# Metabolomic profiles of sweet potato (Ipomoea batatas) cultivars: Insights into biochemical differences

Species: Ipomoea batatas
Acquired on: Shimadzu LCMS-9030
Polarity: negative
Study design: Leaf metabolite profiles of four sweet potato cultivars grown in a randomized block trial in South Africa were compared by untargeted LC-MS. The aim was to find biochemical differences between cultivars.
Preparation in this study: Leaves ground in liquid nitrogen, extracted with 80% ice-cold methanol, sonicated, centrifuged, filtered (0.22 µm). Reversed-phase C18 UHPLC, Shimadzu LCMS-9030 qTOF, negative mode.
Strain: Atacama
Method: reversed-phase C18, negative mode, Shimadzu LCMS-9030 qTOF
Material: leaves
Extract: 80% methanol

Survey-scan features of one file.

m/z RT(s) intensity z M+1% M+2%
130.998 39 9.9e2 - - -
289.030 40 2.7e3 - - -
496.916 40 1.1e3 - - -
142.998 40 2.1e3 - - -
226.996 40 2.1e3 - - -
112.012 40 1.9e3 - - -
191.312 40 1.9e3 - - -
415.006 40 1.7e3 - - -
550.931 40 1.4e3 - - -
611.146 40 1.0e3 - - -
101.024 40 2.0e3 - - -
103.003 40 1.8e3 - - -
547.038 40 1.7e3 - - -
241.012 40 1.7e3 - - -
454.978 40 1.2e3 - - -
191.534 40 1.1e3 - - -
174.012 40 1.1e3 - - -
452.978 40 2.2e3 - - -
534.953 40 1.9e3 - - -
191.520 40 9.7e2 - - -
377.049 40 2.3e3 - - -
191.567 40 1.1e3 - - -
620.775 40 1.0e3 - - -
275.022 41 2.2e3 - - -
320.946 41 1.4e3 - - -
670.879 41 1.1e3 - - -
191.469 41 1.0e3 - - -
219.015 41 3.3e3 - - -
391.069 41 1.4e3 - - -
484.850 41 1.5e3 - - -
191.291 41 1.5e3 - - -
191.226 41 1.1e3 - - -
368.810 41 1.1e3 - - -
496.989 41 1.0e3 - - -
281.051 41 1.0e3 - - -
145.014 41 3.5e3 - - -
462.870 41 3.2e3 - - -
582.817 41 1.5e3 - - -
268.938 41 1.2e3 - - -
191.960 41 1.0e3 - - -
364.900 42 2.4e3 - - -
232.884 42 1.9e3 - - -
698.857 42 1.3e3 - - -
500.825 42 1.2e3 - - -
191.197 42 1.3e3 - - -
644.989 42 1.1e3 - - -
572.917 42 1.1e3 - - -
362.997 42 2.9e3 - - -
191.363 42 1.3e3 - - -
629.012 42 1.2e3 - - -
764.937 42 1.1e3 - - -
448.889 42 1.1e3 - - -
692.855 42 2.2e3 - - -
480.940 42 1.3e3 - - -
666.978 42 1.1e3 - - -
710.925 42 1.1e3 - - -
578.908 43 3.1e3 - - -
824.868 43 1.3e3 - - -
598.795 43 1.3e3 - - -
552.950 43 1.0e3 - - -
446.893 43 3.7e3 - - -
433.003 43 2.2e3 - - -
594.884 43 2.2e3 - - -
444.980 43 1.6e3 - - -
191.396 43 1.5e3 - - -
730.810 43 1.2e3 - - -
682.961 43 1.2e3 - - -
319.053 43 1.0e3 - - -
460.914 43 9.6e2 - - -
714.834 43 1.6e3 - - -
786.913 43 1.1e3 - - -
676.877 43 1.8e3 - - -
399.033 43 1.6e3 - - -
808.892 43 1.6e3 - - -
688.944 43 1.5e3 - - -
524.973 43 1.4e3 - - -
541.952 44 1.5e3 - - -
417.024 44 1.4e3 - - -
473.915 44 1.4e3 - - -
562.933 44 1.4e3 - - -
430.918 44 1.2e3 - - -
770.936 44 1.1e3 - - -
502.987 44 2.2e3 1 39 -
650.989 44 1.7e3 - - -
672.966 44 1.5e3 - - -
542.950 44 1.5e3 - - -
635.010 44 1.4e3 - - -
460.959 44 1.1e3 - - -
792.915 44 9.9e2 - - -
435.959 44 2.8e3 - - -
348.925 45 2.3e3 - - -
408.929 45 1.6e3 - - -
288.987 45 4.0e3 - - -
243.062 45 1.3e3 - - -
328.941 45 1.3e3 - - -
341.901 45 1.1e3 - - -
443.985 45 1.0e3 - - -
531.063 45 9.9e2 - - -
468.875 45 1.1e3 - - -
347.023 45 1.8e3 - - -
436.964 45 1.1e3 - - -
437.004 45 1.5e3 - - -
318.058 46 1.7e3 - - -
221.030 46 1.5e3 - - -
435.019 46 1.1e3 - - -
128.035 46 1.1e3 - - -
289.029 46 1.8e3 - - -
427.008 46 1.2e3 - - -
514.118 46 1.5e3 - - -
607.210 48 1.0e3 - - -
117.019 48 3.6e3 - - -
426.023 48 1.3e3 - - -
380.053 48 1.2e3 - - -
302.996 48 1.2e3 - - -
459.136 49 1.8e3 - - -
311.006 49 9.6e2 - - -
638.135 49 1.1e3 - - -
565.049 49 2.9e3 1 27 -
134.047 49 1.2e3 - - -
282.085 49 1.1e3 - - -
347.024 49 1.9e3 - - -
216.909 49 9.6e2 - - -
431.105 50 4.1e3 - - -
337.045 50 1.3e3 - - -
505.142 50 1.3e3 - - -
555.116 51 1.2e3 - - -
489.031 51 1.0e3 - - -
645.190 51 1.1e3 - - -
467.051 51 2.8e3 1 20 -
333.927 51 1.1e3 - - -
469.063 52 1.0e3 - - -
391.067 52 9.9e2 - - -
484.016 52 1.1e3 - - -
415.146 52 1.9e3 - - -
455.102 53 1.1e3 - - -
370.087 53 2.1e3 - - -
133.050 53 1.7e3 - - -
471.077 54 1.1e3 - - -
457.067 55 1.3e3 - - -
243.055 55 1.1e3 - - -
359.099 56 3.6e3 - - -
289.937 56 1.2e3 - - -
355.125 56 1.7e3 - - -
379.107 56 1.2e3 - - -
371.098 56 4.0e3 - - -
301.094 57 1.0e3 - - -
381.014 57 2.4e3 - - -
159.030 57 2.2e3 - - -
243.053 58 1.2e3 - - -
405.062 58 1.1e3 - - -
309.117 59 1.8e3 - - -
527.105 59 1.6e3 - - -
429.089 63 4.2e3 - - -
411.078 63 1.2e3 - - -
395.029 63 3.8e3 - - -
345.083 64 2.7e3 1 18 -
335.055 64 1.5e3 - - -
137.024 64 1.0e3 - - -
300.021 65 1.7e3 - - -
371.062 65 1.5e3 - - -
274.999 66 1.7e3 - - -
273.002 67 4.2e3 - - -
164.072 68 2.9e3 - - -
232.059 68 1.5e3 - - -
282.010 69 1.1e3 - - -
254.991 69 1.3e3 - - -
463.110 69 2.2e3 1 25 -
325.114 69 1.4e3 - - -
147.066 70 1.1e3 - - -
315.072 70 4.1e3 - - -
439.084 71 1.0e3 - - -
131.035 72 1.4e3 - - -
303.062 73 9.8e2 - - -
341.087 73 3.4e3 - - -
112.985 75 1.3e3 - - -
299.077 75 4.0e3 - - -
503.142 76 2.5e3 1 30 -
417.199 76 1.0e3 - - -
420.145 80 1.7e3 - - -
353.436 83 1.5e3 - - -
178.979 83 1.1e3 - - -
465.067 84 2.0e3 - - -
495.995 86 2.5e3 - - -
178.995 87 2.5e3 - - -
329.088 87 9.7e2 - - -
353.385 87 1.0e3 - - -
723.179 87 2.1e3 - - -
658.157 87 2.3e3 1 36 -
391.044 88 2.7e3 - - -
353.482 88 1.3e3 - - -
421.073 88 2.9e3 1 28 -
539.118 88 9.8e2 - - -
279.109 88 2.0e3 - - -
135.045 88 1.1e3 - - -
761.102 88 1.7e3 - - -
489.010 89 1.1e3 - - -
370.087 89 1.8e3 1 38 -
431.120 89 1.7e3 - - -
760.096 89 2.1e3 - - -
473.039 90 3.8e3 - - -
